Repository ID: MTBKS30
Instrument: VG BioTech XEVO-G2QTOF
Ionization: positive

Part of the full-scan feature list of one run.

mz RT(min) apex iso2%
132.045 2.75 1.1e3 -
265.155 2.76 7.4e2 -
166.087 2.77 5.1e2 -
196.097 2.77 9.7e2 -
515.124 2.77 5.8e2 -
95.085 2.77 5.0e2 -
331.111 2.78 6.9e2 -
213.076 2.78 6.6e2 -
658.159 2.79 1.6e3 -
661.168 2.79 5.8e2 -
692.168 2.79 9.5e2 -
307.168 2.80 7.6e2 -
355.106 2.80 5.1e2 -
196.062 2.80 7.0e2 -
573.268 2.80 1.2e3 -
674.152 2.80 7.5e2 -
130.967 2.80 6.2e2 -
121.065 2.80 7.3e2 -
146.060 2.81 9.4e2 -
520.279 2.82 1.5e3 -
413.145 2.82 1.0e3 -
515.120 2.82 6.5e2 -
661.169 2.82 5.1e2 -
913.284 2.82 5.0e2 -
281.101 2.82 1.0e3 -
515.114 2.82 7.0e2 -
661.181 2.82 6.0e2 -
302.125 2.83 7.6e2 -
658.175 2.84 5.3e2 -
153.110 2.84 9.1e2 -
659.167 2.84 5.9e2 -
515.129 2.84 5.3e2 -
341.088 2.85 6.7e2 -
514.193 2.85 8.1e2 -
179.034 2.85 1.6e3 -
710.202 2.86 9.8e2 -
447.115 2.86 7.0e2 -
692.198 2.86 6.7e2 -
515.121 2.87 1.1e3 -
320.156 2.87 6.0e2 -
514.192 2.87 1.2e3 -
660.164 2.87 1.1e3 -
295.059 2.87 5.0e2 -
692.188 2.88 7.8e2 -
775.231 2.88 1.3e3 -
266.158 2.88 5.2e2 -
181.086 2.88 9.0e2 -
775.223 2.89 1.3e3 -
320.157 2.89 1.1e3 -
627.167 2.89 6.1e2 -
705.167 2.89 5.1e2 -
465.107 2.89 1.0e3 -
707.183 2.90 1.3e3 -
674.151 2.90 6.0e2 -
658.171 2.90 8.8e2 -
295.060 2.90 5.3e2 -
320.150 2.90 5.8e2 -
658.158 2.91 9.8e2 34
217.159 2.91 8.6e2 -
235.169 2.91 7.1e2 -
320.155 2.92 6.4e2 -
611.172 2.92 5.6e2 -
189.166 2.92 5.1e2 -
707.185 2.92 7.8e2 -
776.229 2.92 7.8e2 -
465.106 2.93 1.6e3 -
217.156 2.93 5.3e2 -
265.157 2.93 8.0e2 -
692.177 2.93 5.2e2 -
611.162 2.94 8.4e2 -
137.060 2.94 1.2e3 -
466.122 2.94 6.0e2 -
709.213 2.95 5.6e2 31
776.220 2.96 5.4e2 -
628.156 2.96 5.1e2 -
515.116 2.96 5.9e2 -
660.180 2.96 5.5e2 -
235.145 2.96 6.9e2 -
660.171 2.97 7.6e2 -
151.076 2.97 6.5e2 -
514.182 2.97 5.8e2 -
205.122 2.97 8.8e2 -
163.037 2.98 5.5e2 -
223.133 2.98 5.3e2 -
181.086 2.98 5.9e2 -
775.208 2.99 6.9e2 -
709.206 2.99 5.7e2 -
658.158 2.99 6.0e2 -
165.091 3.00 6.2e2 -
225.145 3.00 5.5e2 -
158.002 3.00 5.4e2 -
225.148 3.01 7.0e2 -
493.220 3.01 6.4e2 -
544.196 3.01 6.0e2 -
225.145 3.02 5.3e2 -
209.153 3.03 1.6e3 -
151.075 3.03 1.6e3 -
760.225 3.03 1.2e3 -
612.159 3.03 1.4e3 -
197.081 3.03 7.8e2 -
